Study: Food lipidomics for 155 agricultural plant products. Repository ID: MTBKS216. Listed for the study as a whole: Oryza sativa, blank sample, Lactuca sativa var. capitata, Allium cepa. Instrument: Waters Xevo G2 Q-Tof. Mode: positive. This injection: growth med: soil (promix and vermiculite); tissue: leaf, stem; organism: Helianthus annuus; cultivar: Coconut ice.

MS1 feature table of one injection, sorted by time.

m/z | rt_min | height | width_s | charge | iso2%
772.551 | 3.13 | 9.3e2 | 12 | - | -
463.377 | 3.13 | 9.0e2 | 5 | - | -
425.295 | 3.13 | 7.8e2 | 10 | - | -
540.424 | 3.13 | 7.2e2 | 5 | - | -
614.471 | 3.13 | 3.7e2 | 5 | - | -
147.044 | 3.16 | 7.7e2 | 3 | - | -
712.499 | 3.16 | 7.5e2 | 8 | - | -
773.542 | 3.16 | 7.1e2 | 7 | - | -
815.514 | 3.16 | 4.6e2 | 7 | - | -
404.271 | 3.16 | 4.2e2 | 10 | - | -
772.506 | 3.16 | 4.0e2 | 13 | - | -
713.477 | 3.16 | 3.7e2 | 10 | - | -
524.386 | 3.17 | 9.9e2 | 9 | 1 | -
908.580 | 3.17 | 6.3e2 | 6 | - | -
736.505 | 3.17 | 5.3e2 | 8 | - | -
816.566 | 3.17 | 3.2e2 | 9 | - | -
149.931 | 3.18 | 8.4e2 | 54 | - | -
791.536 | 3.18 | 7.2e2 | 7 | 1 | -
770.520 | 3.18 | 5.8e2 | 6 | - | -
715.516 | 3.18 | 5.1e2 | 10 | - | -
338.257 | 3.18 | 3.6e2 | 6 | - | -
757.555 | 3.18 | 3.6e2 | 8 | - | -
800.548 | 3.19 | 9.1e2 | 7 | - | -
712.491 | 3.19 | 8.0e2 | 9 | - | -
190.961 | 3.19 | 6.1e2 | 11 | - | -
716.520 | 3.19 | 5.1e2 | 12 | - | -
716.496 | 3.19 | 3.5e2 | 7 | - | -
829.519 | 3.21 | 9.3e2 | 7 | - | -
322.265 | 3.21 | 7.4e2 | 4 | - | -
787.559 | 3.21 | 6.8e2 | 6 | - | -
816.530 | 3.21 | 3.2e2 | 6 | - | -
430.385 | 3.24 | 1.2e3 | 6 | - | -
779.524 | 3.24 | 1.2e3 | 6 | - | -
661.535 | 3.24 | 7.7e2 | 5 | - | -
413.793 | 3.24 | 5.5e2 | 8 | - | -
780.560 | 3.24 | 3.8e2 | 10 | - | -
781.536 | 3.24 | 3.4e2 | 9 | - | -
465.358 | 3.26 | 9.7e2 | 8 | - | -
188.960 | 3.26 | 5.6e2 | 6 | - | -
861.479 | 3.26 | 5.2e2 | 4 | - | -
171.149 | 3.26 | 4.2e2 | 18 | - | -
443.309 | 3.26 | 3.5e2 | 8 | - | -
848.567 | 3.27 | 1.3e3 | 2 | - | -
975.627 | 3.27 | 4.7e2 | 3 | - | -
714.506 | 3.28 | 1.2e3 | 6 | - | -
794.548 | 3.28 | 8.8e2 | 2 | - | -
688.492 | 3.28 | 5.9e2 | 3 | - | -
795.523 | 3.28 | 5.4e2 | 7 | - | -
582.464 | 3.28 | 3.8e2 | 2 | - | -
587.457 | 3.28 | 3.2e2 | 4 | - | -
690.503 | 3.28 | 9.3e2 | 12 | - | -
840.567 | 3.28 | 6.9e2 | 2 | - | -
811.556 | 3.28 | 6.3e2 | 8 | - | -
598.409 | 3.28 | 5.0e2 | 4 | 1 | -
741.524 | 3.28 | 3.1e2 | 2 | - | -
852.609 | 3.28 | 1.2e3 | 12 | 1 | -
834.549 | 3.28 | 6.8e2 | 1 | - | -
190.960 | 3.28 | 6.8e2 | 4 | - | -
802.562 | 3.28 | 6.6e2 | 2 | 1 | -
613.388 | 3.28 | 5.0e2 | 2 | - | -
710.487 | 3.28 | 4.6e2 | 8 | - | -
816.548 | 3.28 | 4.6e2 | 4 | 1 | -
188.958 | 3.29 | 7.7e2 | 7 | - | -
311.271 | 3.29 | 7.4e2 | 2 | - | -
1166.910 | 3.29 | 6.1e2 | 3 | - | -
149.015 | 3.29 | 4.4e2 | 3 | - | -
405.272 | 3.29 | 4.0e2 | 2 | - | -
256.217 | 3.29 | 3.9e2 | 3 | - | -
760.492 | 3.30 | 6.3e2 | 3 | - | -
304.263 | 3.30 | 3.6e2 | 2 | - | -
778.528 | 3.30 | 6.4e2 | 5 | - | -
751.528 | 3.30 | 5.4e2 | 5 | - | -
829.590 | 3.30 | 5.3e2 | 7 | - | -
840.509 | 3.30 | 5.1e2 | 8 | - | -
762.484 | 3.30 | 4.1e2 | 5 | - | -
767.485 | 3.31 | 1.2e3 | 5 | - | -
750.504 | 3.31 | 1.0e3 | 5 | - | -
583.417 | 3.31 | 9.3e2 | 5 | - | -
335.259 | 3.31 | 3.9e2 | 7 | - | -
147.931 | 3.32 | 1.3e3 | 13 | - | -
774.505 | 3.32 | 7.3e2 | 2 | 1 | -
714.530 | 3.32 | 4.1e2 | 7 | - | -
209.084 | 3.32 | 3.1e2 | 8 | - | -
425.802 | 3.34 | 9.6e2 | 13 | 2 | -
322.314 | 3.34 | 9.3e2 | 3 | - | -
404.782 | 3.34 | 6.0e2 | 3 | - | -
848.526 | 3.34 | 5.0e2 | 7 | - | -
756.548 | 3.34 | 4.9e2 | 8 | - | -
759.525 | 3.34 | 3.1e2 | 6 | - | -
170.131 | 3.35 | 6.0e2 | 5 | - | -
819.562 | 3.35 | 3.8e2 | 13 | - | -
690.511 | 3.36 | 1.0e3 | 11 | - | -
179.071 | 3.36 | 7.6e2 | 19 | - | -
786.578 | 3.36 | 3.3e2 | 7 | - | -
190.954 | 3.39 | 7.2e2 | 7 | - | -
463.383 | 3.39 | 4.7e2 | 7 | - | -
799.571 | 3.39 | 3.6e2 | 10 | - | -
413.800 | 3.42 | 9.7e2 | 15 | - | -
219.173 | 3.45 | 1.2e3 | 7 | - | -
241.201 | 3.45 | 3.2e2 | 8 | - | -
550.408 | 3.50 | 1.1e3 | 9 | - | -
798.572 | 3.50 | 7.0e2 | 16 | - | -
722.514 | 3.53 | 5.9e2 | 9 | - | -
778.287 | 3.60 | 9.1e2 | 11 | - | -
779.718 | 3.60 | 6.9e2 | 13 | - | -
188.963 | 3.60 | 4.9e2 | 23 | - | -
968.622 | 3.64 | 6.7e2 | 8 | - | -
719.547 | 3.64 | 5.9e2 | 8 | - | -
716.532 | 3.67 | 8.6e2 | 15 | - | -
149.021 | 3.71 | 3.6e2 | 15 | - | -
1475.031 | 3.75 | 8.4e2 | 11 | - | -
190.959 | 3.75 | 7.3e2 | 19 | - | -
798.555 | 3.75 | 4.7e2 | 21 | - | -
1527.097 | 3.78 | 1.3e3 | 17 | - | -
1524.064 | 3.78 | 5.5e2 | 8 | - | -
731.564 | 3.85 | 1.1e3 | 13 | - | -
790.554 | 3.89 | 1.2e3 | 15 | - | -
149.932 | 3.89 | 4.8e2 | 28 | - | -
774.558 | 3.89 | 4.5e2 | 24 | - | -
1516.086 | 3.92 | 1.2e3 | 11 | 1 | -
184.073 | 3.96 | 1.3e3 | 11 | - | -
337.278 | 3.96 | 1.3e3 | 19 | - | -
756.764 | 3.96 | 1.1e3 | 13 | - | -
147.930 | 3.96 | 4.9e2 | 29 | - | -
1490.054 | 4.00 | 1.1e3 | 19 | - | -
1429.068 | 4.00 | 1.0e3 | 13 | - | -
1501.113 | 4.00 | 5.8e2 | 9 | - | -
784.790 | 4.03 | 6.4e2 | 15 | - | -
755.574 | 4.07 | 8.0e2 | 13 | - | -
413.800 | 4.10 | 1.2e3 | 12 | - | -
322.765 | 4.10 | 9.6e2 | 10 | - | -
690.500 | 4.13 | 1.2e3 | 28 | - | -
1486.112 | 4.13 | 8.4e2 | 17 | - | -
1528.131 | 4.13 | 7.5e2 | 15 | - | -
1499.082 | 4.17 | 1.0e3 | 9 | - | -
792.556 | 4.17 | 6.4e2 | 26 | - | -
759.087 | 4.17 | 6.1e2 | 8 | - | -
599.499 | 4.21 | 1.2e3 | 8 | - | -
1508.094 | 4.21 | 9.0e2 | 21 | - | -
910.660 | 4.21 | 6.4e2 | 11 | - | -
1458.053 | 4.24 | 1.2e3 | 15 | 1 | -
745.573 | 4.24 | 4.7e2 | 15 | - | -
920.543 | 4.24 | 3.8e2 | 10 | - | -
557.541 | 4.24 | 3.1e2 | 13 | - | -
1447.072 | 4.28 | 1.4e3 | 10 | - | -
785.483 | 4.28 | 8.1e2 | 15 | - | -
689.506 | 4.28 | 6.9e2 | 19 | - | -
1431.023 | 4.28 | 3.5e2 | 13 | - | -
923.516 | 4.31 | 1.4e3 | 15 | - | -
595.466 | 4.31 | 7.6e2 | 14 | - | -
869.657 | 4.31 | 5.6e2 | 19 | - | -
784.336 | 4.31 | 5.4e2 | 13 | - | -
601.526 | 4.31 | 3.4e2 | 16 | - | -
712.492 | 4.34 | 1.1e3 | 36 | - | -
907.507 | 4.34 | 1.1e3 | 8 | - | -
715.528 | 4.34 | 9.0e2 | 20 | - | -
691.514 | 4.34 | 8.2e2 | 21 | - | -
149.934 | 4.34 | 5.9e2 | 41 | - | -
149.026 | 4.34 | 5.0e2 | 26 | - | -
695.465 | 4.34 | 3.5e2 | 24 | - | -
903.569 | 4.38 | 1.2e3 | 20 | - | -
445.367 | 4.38 | 1.1e3 | 9 | - | -
167.035 | 4.42 | 3.7e2 | 16 | - | -
553.437 | 4.45 | 5.7e2 | 12 | - | -
170.129 | 4.45 | 4.0e2 | 18 | - | -
965.598 | 4.48 | 8.5e2 | 18 | - | -
606.501 | 4.48 | 8.1e2 | 8 | - | -
170.125 | 4.48 | 3.6e2 | 14 | - | -
885.550 | 4.51 | 1.2e3 | 9 | - | -
391.287 | 4.51 | 7.5e2 | 26 | - | -
904.566 | 4.51 | 3.8e2 | 20 | - | -
704.536 | 4.51 | 3.4e2 | 9 | - | -
638.490 | 4.54 | 1.0e3 | 9 | - | -
620.540 | 4.54 | 8.7e2 | 7 | - | -
748.607 | 4.54 | 5.2e2 | 14 | - | -
938.729 | 4.54 | 3.9e2 | 13 | - | -
599.498 | 4.54 | 3.3e2 | 9 | - | -
337.274 | 4.57 | 8.5e2 | 14 | - | -
801.597 | 4.57 | 4.3e2 | 15 | - | -
843.651 | 4.57 | 3.9e2 | 11 | - | -
661.570 | 4.57 | 3.9e2 | 7 | - | -
802.631 | 4.60 | 6.7e2 | 17 | - | -
816.612 | 4.63 | 8.7e2 | 7 | - | -
808.554 | 4.63 | 6.3e2 | 13 | - | -
945.571 | 4.63 | 6.0e2 | 6 | - | -
188.961 | 4.63 | 5.8e2 | 29 | - | -
690.507 | 4.69 | 1.3e3 | 21 | - | -
906.579 | 4.69 | 6.5e2 | 12 | - | -
688.491 | 4.69 | 5.8e2 | 22 | - | -
815.639 | 4.69 | 5.8e2 | 8 | - | -
658.543 | 4.69 | 4.5e2 | 8 | - | -
713.493 | 4.69 | 3.7e2 | 16 | - | -
905.587 | 4.71 | 8.3e2 | 8 | - | -
839.649 | 4.76 | 5.5e2 | 10 | - | -
637.534 | 4.76 | 4.8e2 | 13 | - | -
575.504 | 4.76 | 4.8e2 | 14 | - | -
692.575 | 4.76 | 3.5e2 | 11 | - | -
772.592 | 4.80 | 8.8e2 | 11 | - | -
170.131 | 4.80 | 7.2e2 | 19 | - | -
634.464 | 4.80 | 6.6e2 | 8 | - | -
802.614 | 4.80 | 3.5e2 | 14 | - | -
842.663 | 4.83 | 1.2e3 | 16 | - | -
570.436 | 4.83 | 9.1e2 | 16 | - | -
748.605 | 4.83 | 5.3e2 | 15 | - | -
446.362 | 4.83 | 4.2e2 | 10 | - | -
571.447 | 4.87 | 5.6e2 | 14 | - | -
662.561 | 4.87 | 4.8e2 | 11 | - | -
169.130 | 4.87 | 3.3e2 | 11 | - | -
704.529 | 4.87 | 3.2e2 | 13 | - | -
779.636 | 4.90 | 1.4e3 | 11 | - | -
903.563 | 4.90 | 1.2e3 | 11 | 1 | -
914.531 | 4.90 | 3.9e2 | 7 | - | -
697.487 | 4.90 | 3.7e2 | 23 | - | -
896.681 | 4.92 | 1.2e3 | 13 | 1 | -
448.842 | 4.92 | 7.3e2 | 5 | 2 | -
951.615 | 4.92 | 4.2e2 | 8 | - | -
765.642 | 4.92 | 3.9e2 | 12 | - | -
638.614 | 4.92 | 3.3e2 | 4 | - | -
149.932 | 4.94 | 9.0e2 | 46 | - | -
779.558 | 4.94 | 6.4e2 | 21 | - | -
950.573 | 4.94 | 6.3e2 | 4 | - | -
802.650 | 4.94 | 5.7e2 | 9 | - | -
584.523 | 4.94 | 4.6e2 | 6 | - | -
1016.772 | 4.95 | 4.5e2 | 5 | - | -
822.645 | 4.95 | 4.1e2 | 5 | - | -
584.535 | 4.95 | 4.1e2 | 6 | - | -
640.570 | 4.95 | 4.0e2 | 5 | - | -
171.151 | 4.95 | 3.2e2 | 4 | - | -
391.282 | 4.96 | 1.0e3 | 33 | - | -
814.655 | 4.96 | 5.8e2 | 7 | - | -
924.701 | 4.98 | 9.4e2 | 4 | - | -
188.957 | 4.98 | 7.8e2 | 32 | - | -
118.085 | 4.98 | 4.2e2 | 10 | - | -
170.128 | 4.99 | 7.1e2 | 13 | - | -
1016.742 | 5.00 | 7.9e2 | 10 | - | -
885.588 | 5.00 | 7.6e2 | 11 | - | -
853.655 | 5.01 | 7.4e2 | 7 | - | -
430.383 | 5.03 | 9.2e2 | 10 | - | -
681.592 | 5.03 | 8.9e2 | 9 | - | -
798.658 | 5.03 | 3.2e2 | 7 | - | -
781.570 | 5.05 | 1.3e3 | 14 | - | -
331.287 | 5.05 | 1.2e3 | 6 | - | -
888.572 | 5.05 | 1.2e3 | 11 | - | -
903.570 | 5.05 | 1.0e3 | 10 | - | -
762.620 | 5.05 | 5.7e2 | 8 | - | -
688.491 | 5.05 | 5.3e2 | 9 | - | -
750.522 | 5.05 | 4.9e2 | 7 | - | -
747.607 | 5.05 | 3.8e2 | 7 | - | -
690.507 | 5.09 | 1.3e3 | 11 | - | -
680.580 | 5.09 | 1.1e3 | 9 | - | -
924.534 | 5.09 | 7.6e2 | 6 | - | -
957.551 | 5.09 | 7.1e2 | 9 | - | -
827.650 | 5.09 | 3.4e2 | 11 | - | -
569.430 | 5.12 | 1.1e3 | 13 | - | -
714.511 | 5.12 | 1.1e3 | 14 | - | -
551.433 | 5.12 | 1.1e3 | 6 | - | -
761.602 | 5.12 | 7.0e2 | 12 | - | -
844.597 | 5.12 | 5.4e2 | 9 | 1 | -
779.541 | 5.12 | 4.3e2 | 10 | - | -
690.516 | 5.14 | 1.1e3 | 15 | - | -
815.688 | 5.14 | 8.3e2 | 10 | - | -
569.447 | 5.14 | 8.1e2 | 13 | - | -
953.607 | 5.18 | 1.2e3 | 13 | - | -
893.878 | 5.20 | 1.3e3 | 4 | - | -
870.672 | 5.20 | 5.2e2 | 10 | - | -
616.244 | 5.20 | 4.0e2 | 10 | - | -
953.593 | 5.21 | 1.0e3 | 14 | - | -
896.853 | 5.21 | 8.9e2 | 6 | - | -
1339.818 | 5.21 | 8.3e2 | 5 | - | -
894.718 | 5.21 | 8.1e2 | 10 | - | -
896.142 | 5.21 | 4.1e2 | 8 | - | -
1512.060 | 5.23 | 4.8e2 | 8 | - | -
895.284 | 5.24 | 1.2e3 | 8 | - | -
894.061 | 5.24 | 9.7e2 | 8 | - | -
896.683 | 5.24 | 7.9e2 | 23 | - | -
1001.708 | 5.24 | 4.4e2 | 6 | - | -
1017.764 | 5.24 | 3.7e2 | 10 | - | -
1000.754 | 5.26 | 1.1e3 | 6 | - | -
903.586 | 5.26 | 3.8e2 | 6 | - | -
982.512 | 5.26 | 3.4e2 | 6 | - | -
783.577 | 5.30 | 9.0e2 | 12 | - | -
1020.742 | 5.30 | 5.1e2 | 6 | - | -
916.532 | 5.30 | 4.6e2 | 10 | - | -
911.518 | 5.30 | 3.2e2 | 12 | - | -
941.543 | 5.30 | 3.2e2 | 10 | - | -
784.587 | 5.34 | 9.5e2 | 7 | - | -
801.659 | 5.34 | 5.1e2 | 9 | - | -
568.439 | 5.34 | 3.3e2 | 10 | - | -
747.611 | 5.36 | 1.1e3 | 10 | - | -
551.497 | 5.36 | 9.3e2 | 8 | - | -
188.958 | 5.36 | 8.1e2 | 21 | - | -
761.593 | 5.36 | 7.7e2 | 13 | - | -
781.566 | 5.36 | 5.5e2 | 12 | - | -
800.657 | 5.38 | 6.2e2 | 9 | - | -
169.134 | 5.38 | 4.8e2 | 6 | - | -
554.519 | 5.38 | 3.7e2 | 6 | - | -
167.034 | 5.38 | 3.6e2 | 6 | - | -
391.282 | 5.41 | 1.3e3 | 47 | - | -
149.022 | 5.41 | 8.1e2 | 28 | - | -
479.451 | 5.41 | 7.3e2 | 13 | - | -
791.675 | 5.41 | 3.3e2 | 9 | - | -
555.519 | 5.41 | 3.2e2 | 10 | - | -
597.430 | 5.44 | 8.1e2 | 15 | - | -
781.536 | 5.44 | 7.5e2 | 10 | - | -
713.490 | 5.44 | 6.6e2 | 22 | - | -
790.636 | 5.44 | 5.1e2 | 18 | - | -
555.440 | 5.44 | 4.0e2 | 16 | - | -
207.161 | 5.44 | 3.3e2 | 9 | - | -
816.646 | 5.47 | 1.4e3 | 15 | - | -
760.583 | 5.47 | 1.1e3 | 21 | - | -
191.106 | 5.47 | 9.6e2 | 10 | - | -
599.492 | 5.47 | 8.3e2 | 10 | - | -
785.584 | 5.47 | 7.8e2 | 20 | - | -
697.658 | 5.47 | 6.5e2 | 9 | - | -
475.427 | 5.47 | 5.7e2 | 7 | - | -
177.166 | 5.47 | 5.2e2 | 9 | - | -
715.523 | 5.47 | 3.7e2 | 17 | - | -
767.625 | 5.50 | 1.3e3 | 7 | - | -
1019.781 | 5.50 | 1.1e3 | 9 | 1 | -
190.958 | 5.50 | 1.1e3 | 18 | - | -
908.540 | 5.53 | 5.8e2 | 16 | - | -
1024.776 | 5.53 | 5.4e2 | 8 | - | -
617.412 | 5.53 | 4.5e2 | 10 | - | -
697.482 | 5.53 | 4.0e2 | 13 | - | -
673.479 | 5.53 | 3.7e2 | 22 | - | -
364.311 | 5.53 | 3.2e2 | 10 | - | -
907.523 | 5.56 | 6.6e2 | 9 | - | -
597.478 | 5.56 | 5.1e2 | 32 | 1 | -
779.538 | 5.56 | 3.9e2 | 17 | - | -
496.472 | 5.56 | 3.2e2 | 15 | - | -
550.416 | 5.58 | 1.2e3 | 6 | - | -
909.531 | 5.58 | 4.8e2 | 8 | 1 | -
1533.178 | 5.58 | 3.8e2 | 9 | - | -
1009.548 | 5.58 | 3.8e2 | 7 | - | -
756.542 | 5.60 | 1.4e3 | 9 | 1 | -
568.421 | 5.60 | 5.6e2 | 9 | - | -
575.501 | 5.60 | 3.7e2 | 11 | - | -
715.502 | 5.61 | 5.6e2 | 30 | - | -
480.445 | 5.61 | 3.9e2 | 19 | - | -
171.148 | 5.61 | 3.8e2 | 15 | - | -
712.489 | 5.63 | 1.1e3 | 19 | - | -
563.502 | 5.63 | 8.7e2 | 9 | - | -
149.928 | 5.63 | 8.5e2 | 12 | - | -
761.584 | 5.63 | 5.6e2 | 5 | - | -
680.606 | 5.63 | 5.5e2 | 11 | - | -
873.660 | 5.63 | 3.8e2 | 13 | - | -
689.492 | 5.63 | 3.1e2 | 25 | - | -
845.666 | 5.65 | 7.6e2 | 10 | - | -
1578.167 | 5.65 | 6.9e2 | 5 | - | -
899.722 | 5.65 | 3.3e2 | 15 | - | -
1002.757 | 5.68 | 1.4e3 | 8 | 1 | -
868.671 | 5.68 | 6.2e2 | 8 | - | -
1045.780 | 5.68 | 4.8e2 | 8 | - | -
769.708 | 5.68 | 3.9e2 | 6 | - | -
787.581 | 5.68 | 3.3e2 | 10 | - | -
760.580 | 5.70 | 1.2e3 | 11 | - | -
979.744 | 5.70 | 1.1e3 | 9 | - | -
804.650 | 5.70 | 5.7e2 | 15 | - | -
691.502 | 5.70 | 5.5e2 | 10 | - | -
169.135 | 5.70 | 4.6e2 | 15 | - | -
555.436 | 5.70 | 4.3e2 | 13 | - | -
1004.729 | 5.70 | 3.3e2 | 11 | - | -
869.690 | 5.70 | 3.3e2 | 10 | - | -
688.492 | 5.72 | 1.0e3 | 38 | - | -
895.690 | 5.72 | 8.1e2 | 9 | - | -
1047.808 | 5.72 | 7.5e2 | 9 | - | -
892.543 | 5.72 | 5.6e2 | 9 | - | -
705.622 | 5.72 | 5.0e2 | 10 | - | -
167.036 | 5.72 | 3.2e2 | 15 | - | -
895.529 | 5.75 | 1.0e3 | 18 | - | -
779.546 | 5.75 | 5.8e2 | 10 | - | -
149.935 | 5.75 | 4.0e2 | 12 | - | -
712.500 | 5.78 | 7.6e2 | 14 | - | -
889.576 | 5.78 | 6.0e2 | 12 | - | -
111.093 | 5.78 | 4.2e2 | 15 | - | -
784.581 | 5.81 | 1.2e3 | 28 | - | -
448.838 | 5.81 | 8.7e2 | 5 | - | -
787.607 | 5.81 | 7.0e2 | 16 | - | -
689.507 | 5.81 | 3.6e2 | 21 | - | -
896.666 | 5.83 | 1.2e3 | 10 | 1 | -
991.614 | 5.83 | 7.0e2 | 17 | - | -
710.462 | 5.83 | 4.2e2 | 23 | - | -
936.582 | 5.86 | 9.3e2 | 8 | - | -
401.283 | 5.86 | 7.9e2 | 10 | - | -
655.645 | 5.86 | 5.2e2 | 10 | - | -
802.632 | 5.86 | 4.7e2 | 14 | - | -
779.526 | 5.86 | 4.7e2 | 10 | - | -
924.709 | 5.86 | 3.5e2 | 11 | - | -
935.593 | 5.88 | 1.1e3 | 8 | - | -
582.546 | 5.88 | 6.5e2 | 6 | 1 | -
758.237 | 5.88 | 4.6e2 | 6 | - | -
874.599 | 5.88 | 4.5e2 | 16 | - | -
901.563 | 5.88 | 4.1e2 | 10 | - | -
149.932 | 5.89 | 1.1e3 | 18 | - | -
815.621 | 5.89 | 7.1e2 | 6 | - | -
338.345 | 5.89 | 3.3e2 | 7 | - | -
712.474 | 5.91 | 6.6e2 | 14 | - | -
1559.149 | 5.91 | 4.9e2 | 6 | - | -
169.126 | 5.91 | 3.4e2 | 13 | - | -
425.291 | 5.93 | 1.3e3 | 5 | - | -
